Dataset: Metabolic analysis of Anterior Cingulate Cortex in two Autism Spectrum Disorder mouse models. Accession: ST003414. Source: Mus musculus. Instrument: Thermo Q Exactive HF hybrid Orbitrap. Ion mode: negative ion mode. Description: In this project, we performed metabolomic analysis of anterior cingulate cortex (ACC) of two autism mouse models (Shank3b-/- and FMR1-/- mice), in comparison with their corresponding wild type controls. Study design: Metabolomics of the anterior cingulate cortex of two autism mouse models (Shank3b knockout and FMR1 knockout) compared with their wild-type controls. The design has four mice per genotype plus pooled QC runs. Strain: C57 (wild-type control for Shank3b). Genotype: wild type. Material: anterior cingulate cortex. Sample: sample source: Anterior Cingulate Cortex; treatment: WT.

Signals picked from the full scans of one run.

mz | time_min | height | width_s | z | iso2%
229.9305 | 0.59 | 3.5e5 | 31 | - | -
116.9309 | 0.63 | 1.1e5 | 3 | - | -
146.0252 | 0.64 | 8.3e5 | 25 | - | -
236.0404 | 0.65 | 3.2e5 | 8 | - | -
129.0926 | 0.67 | 1.7e5 | 38 | - | -
236.0349 | 0.67 | 1.2e5 | 1 | - | -
235.0421 | 0.69 | 1.8e5 | 6 | - | -
235.9050 | 0.69 | 2.0e5 | 4 | - | -
234.9075 | 0.69 | 1.2e5 | 2 | - | -
171.1396 | 0.70 | 1.5e5 | 36 | - | -
235.9081 | 0.71 | 2.8e5 | 11 | - | -
236.0440 | 0.71 | 1.4e5 | 5 | - | -
121.0299 | 0.77 | 6.1e5 | 21 | - | -
171.0206 | 0.77 | 2.4e5 | 36 | - | -
204.0307 | 0.78 | 6.3e5 | 39 | - | -
236.0363 | 0.78 | 2.0e5 | 8 | - | -
235.0381 | 0.78 | 1.2e5 | 3 | - | -
116.9316 | 0.85 | 1.0e5 | 1 | - | -
236.0430 | 0.85 | 1.6e5 | 3 | - | -
269.2493 | 0.87 | 1.6e5 | 36 | - | -
158.8936 | 0.91 | 2.0e5 | 16 | - | -
215.0104 | 0.91 | 6.0e5 | 803 | - | -
236.0390 | 0.91 | 2.7e5 | 5 | - | -
229.0261 | 0.91 | 1.9e5 | 35 | - | -
235.0410 | 0.91 | 1.6e5 | 5 | - | -
121.0299 | 0.92 | 6.2e5 | 4 | - | -
281.2492 | 0.92 | 5.6e5 | 748 | - | -
235.9121 | 0.92 | 2.2e5 | 4 | - | -
234.9147 | 0.92 | 1.2e5 | 4 | - | -
236.0343 | 0.98 | 1.0e5 | 4 | - | -
236.0385 | 0.99 | 2.6e5 | 2 | - | -
235.9048 | 0.99 | 1.3e5 | 1 | - | -
235.0379 | 1.00 | 1.1e5 | 3 | - | -
201.0260 | 1.02 | 6.0e5 | 29 | - | -
234.9117 | 1.02 | 1.6e5 | 9 | - | -
320.0631 | 1.03 | 5.5e5 | 5 | 1 | -
302.0525 | 1.03 | 4.2e5 | 5 | - | -
236.0424 | 1.03 | 2.5e5 | 3 | - | -
124.0408 | 1.03 | 2.1e5 | 33 | - | -
235.0441 | 1.03 | 1.5e5 | 3 | - | -
285.8886 | 1.03 | 1.4e5 | 35 | - | -
240.0519 | 1.03 | 1.4e5 | 5 | 1 | -
235.9090 | 1.04 | 2.7e5 | 10 | - | -
236.0355 | 1.04 | 1.5e5 | 4 | - | -
287.9950 | 1.05 | 2.2e5 | 36 | - | -
223.0831 | 1.05 | 1.2e5 | 32 | - | -
117.9291 | 1.05 | 8.9e5 | 24 | 1 | -
279.2336 | 1.05 | 4.3e5 | 686 | - | -
238.9133 | 1.06 | 8.4e5 | 4 | - | -
195.9062 | 1.06 | 2.5e5 | 3 | - | -
404.1322 | 1.06 | 2.4e5 | 4 | - | -
237.9169 | 1.06 | 2.1e5 | 3 | - | -
239.9134 | 1.06 | 1.8e5 | 3 | - | -
240.8714 | 1.06 | 1.7e5 | 5 | - | -
240.9092 | 1.06 | 1.5e5 | 4 | - | -
419.0251 | 1.06 | 1.4e5 | 4 | - | -
454.9309 | 1.06 | 1.3e5 | 3 | - | -
237.8719 | 1.06 | 1.3e5 | 4 | - | -
512.8462 | 1.06 | 1.3e5 | 3 | 1 | -
234.8728 | 1.06 | 1.2e5 | 3 | - | -
238.8706 | 1.06 | 1.2e5 | 4 | - | -
511.8485 | 1.06 | 1.1e5 | 3 | - | -
424.9202 | 1.06 | 1.1e5 | 3 | - | -
394.9093 | 1.07 | 9.9e5 | 4 | - | -
360.0018 | 1.07 | 7.1e5 | 4 | - | -
216.8543 | 1.07 | 6.9e5 | 4 | - | -
360.9716 | 1.07 | 5.7e5 | 4 | - | -
362.8810 | 1.07 | 5.4e5 | 4 | - | -
308.9788 | 1.07 | 4.4e5 | 5 | - | -
211.0016 | 1.07 | 3.8e5 | 8 | - | -
396.9041 | 1.07 | 3.7e5 | 4 | 1 | -
316.8909 | 1.07 | 2.8e5 | 3 | - | -
325.0663 | 1.07 | 2.3e5 | 4 | - | -
320.9790 | 1.07 | 2.2e5 | 4 | - | -
425.9173 | 1.07 | 2.1e5 | 7 | - | -
329.9408 | 1.07 | 1.7e5 | 4 | - | -
217.8544 | 1.07 | 1.6e5 | 4 | - | -
289.0685 | 1.07 | 1.5e5 | 3 | - | -
330.9386 | 1.07 | 1.5e5 | 4 | - | -
497.0667 | 1.07 | 1.4e5 | 4 | - | -
423.9002 | 1.07 | 1.3e5 | 4 | - | -
359.0042 | 1.07 | 1.2e5 | 7 | - | -
271.0579 | 1.07 | 1.1e5 | 4 | - | -
438.9150 | 1.07 | 9.9e4 | 4 | - | -
364.8763 | 1.09 | 1.0e6 | 4 | - | -
365.8738 | 1.09 | 5.5e5 | 4 | 1 | -
202.9500 | 1.09 | 4.7e5 | 4 | - | -
525.0200 | 1.09 | 4.0e5 | 5 | - | -
247.9373 | 1.09 | 4.0e5 | 4 | - | -
328.9434 | 1.09 | 3.3e5 | 4 | - | -
353.0053 | 1.09 | 2.6e5 | 4 | - | -
380.0163 | 1.09 | 2.4e5 | 6 | - | -
551.0312 | 1.09 | 2.3e5 | 3 | - | -
586.9374 | 1.09 | 2.0e5 | 3 | - | -
250.9329 | 1.09 | 1.7e5 | 3 | - | -
116.9496 | 1.09 | 1.7e5 | 3 | - | -
283.9143 | 1.09 | 1.6e5 | 3 | - | -
289.9485 | 1.09 | 1.5e5 | 3 | - | -
631.0580 | 1.09 | 1.5e5 | 3 | - | -
587.9358 | 1.09 | 1.4e5 | 3 | 1 | -
495.8855 | 1.09 | 1.4e5 | 3 | - | -
107.9268 | 1.09 | 1.4e5 | 4 | - | -
424.8982 | 1.09 | 1.3e5 | 4 | - | -
106.9289 | 1.09 | 1.2e5 | 4 | - | -
496.8832 | 1.09 | 1.2e5 | 3 | - | -
225.0082 | 1.09 | 1.1e5 | 4 | - | -
294.9941 | 1.11 | 1.2e6 | 3 | - | -
184.9551 | 1.11 | 5.9e5 | 3 | - | -
290.9458 | 1.11 | 4.7e5 | 3 | - | -
301.9250 | 1.11 | 4.0e5 | 4 | - | -
217.0167 | 1.11 | 3.3e5 | 4 | - | -
332.0069 | 1.11 | 3.2e5 | 4 | - | -
331.0091 | 1.11 | 2.3e5 | 4 | - | -
204.9455 | 1.11 | 1.7e5 | 4 | - | -
273.0024 | 1.11 | 1.5e5 | 5 | - | -
156.9451 | 1.11 | 1.3e5 | 5 | - | -
159.9581 | 1.11 | 1.2e5 | 3 | - | -
433.9309 | 1.11 | 1.2e5 | 3 | - | -
285.2716 | 1.11 | 1.0e5 | 35 | - | -
234.9396 | 1.11 | 1.0e5 | 4 | - | -
421.9887 | 1.11 | 1.2e6 | 4 | - | -
232.9400 | 1.11 | 1.1e6 | 3 | - | -
284.9116 | 1.11 | 1.1e6 | 4 | - | -
344.9076 | 1.11 | 1.0e6 | 3 | - | -
249.9535 | 1.11 | 7.9e5 | 4 | - | -
212.9016 | 1.11 | 7.2e5 | 3 | - | -
422.9867 | 1.11 | 7.1e5 | 3 | - | -
168.9116 | 1.11 | 7.0e5 | 3 | - | -
373.0565 | 1.11 | 6.1e5 | 4 | - | -
261.0733 | 1.11 | 5.9e5 | 7 | - | -
271.9723 | 1.11 | 5.1e5 | 4 | - | -
436.9574 | 1.11 | 5.0e5 | 3 | - | -
169.9095 | 1.11 | 4.9e5 | 3 | - | -
185.8780 | 1.11 | 4.8e5 | 3 | - | -
345.9047 | 1.11 | 4.2e5 | 3 | - | -
423.9836 | 1.11 | 4.1e5 | 3 | - | -
248.9556 | 1.11 | 3.9e5 | 4 | - | -
218.0160 | 1.11 | 3.2e5 | 3 | - | -
257.0786 | 1.11 | 2.6e5 | 4 | - | -
338.8766 | 1.11 | 2.2e5 | 5 | - | -
170.9397 | 1.11 | 1.9e5 | 3 | - | -
100.9340 | 1.11 | 1.8e5 | 3 | - | -
578.9024 | 1.11 | 1.5e5 | 3 | - | -
229.0471 | 1.11 | 1.4e5 | 3 | - | -
250.9507 | 1.11 | 1.4e5 | 3 | - | -
521.9842 | 1.11 | 1.1e5 | 3 | - | -
148.9650 | 1.11 | 1.1e5 | 3 | - | -
318.0949 | 1.11 | 1.1e5 | 3 | - | -
272.0089 | 1.13 | 1.2e6 | 3 | - | -
161.0068 | 1.13 | 9.6e5 | 4 | - | -
332.0316 | 1.13 | 8.3e5 | 3 | - | -
331.9485 | 1.13 | 8.1e5 | 3 | - | -
152.9868 | 1.13 | 6.8e5 | 5 | - | -
348.0265 | 1.13 | 5.8e5 | 3 | - | -
210.9923 | 1.13 | 5.3e5 | 3 | - | -
291.9770 | 1.13 | 4.6e5 | 3 | - | -
405.0093 | 1.13 | 4.2e5 | 2 | - | -
210.0292 | 1.13 | 3.8e5 | 4 | - | -
389.9543 | 1.13 | 3.5e5 | 3 | - | -
216.9101 | 1.13 | 3.0e5 | 3 | - | -
176.9270 | 1.13 | 2.6e5 | 3 | - | -
311.0034 | 1.13 | 2.0e5 | 5 | - | -
289.9620 | 1.13 | 1.9e5 | 3 | - | -
375.9617 | 1.13 | 1.9e5 | 3 | - | -
180.8831 | 1.13 | 1.9e5 | 3 | - | -
328.9181 | 1.13 | 1.8e5 | 4 | - | -
426.8944 | 1.13 | 1.8e5 | 3 | - | -
236.0239 | 1.13 | 1.1e5 | 3 | - | -
303.0542 | 1.13 | 1.1e5 | 4 | - | -
328.9366 | 1.14 | 1.0e6 | 3 | - | -
434.0716 | 1.14 | 8.9e5 | 3 | - | -
304.9828 | 1.14 | 7.6e5 | 3 | - | -
407.0282 | 1.14 | 7.6e5 | 4 | - | -
387.0008 | 1.14 | 5.4e5 | 3 | - | -
175.0384 | 1.14 | 5.4e5 | 6 | - | -
154.9660 | 1.14 | 5.3e5 | 3 | - | -
207.0149 | 1.14 | 3.9e5 | 4 | - | -
345.9158 | 1.14 | 2.5e5 | 4 | - | -
180.9007 | 1.14 | 2.1e5 | 4 | - | -
445.0168 | 1.14 | 2.1e5 | 3 | - | -
272.0007 | 1.14 | 2.1e5 | 3 | - | -
174.8457 | 1.14 | 2.0e5 | 4 | - | -
285.9277 | 1.16 | 1.1e6 | 4 | - | -
371.0717 | 1.16 | 1.1e6 | 4 | - | -
326.9799 | 1.16 | 1.1e6 | 2 | - | -
344.0396 | 1.16 | 9.0e5 | 4 | - | -
429.0215 | 1.16 | 8.3e5 | 3 | - | -
519.0533 | 1.16 | 7.8e5 | 4 | - | -
293.9910 | 1.16 | 6.6e5 | 4 | - | -
197.8954 | 1.16 | 6.0e5 | 3 | - | -
363.9970 | 1.16 | 5.9e5 | 3 | - | -
212.9110 | 1.16 | 5.8e5 | 4 | - | -
112.0409 | 1.16 | 5.7e5 | 6 | - | -
241.0601 | 1.16 | 5.7e5 | 4 | - | -
489.0433 | 1.16 | 5.7e5 | 3 | - | -
262.9851 | 1.16 | 5.5e5 | 4 | - | -
358.9483 | 1.16 | 5.1e5 | 3 | - | -
199.0018 | 1.16 | 4.4e5 | 4 | - | -
174.9472 | 1.16 | 2.9e5 | 3 | - | -
165.0197 | 1.16 | 2.8e5 | 4 | - | -
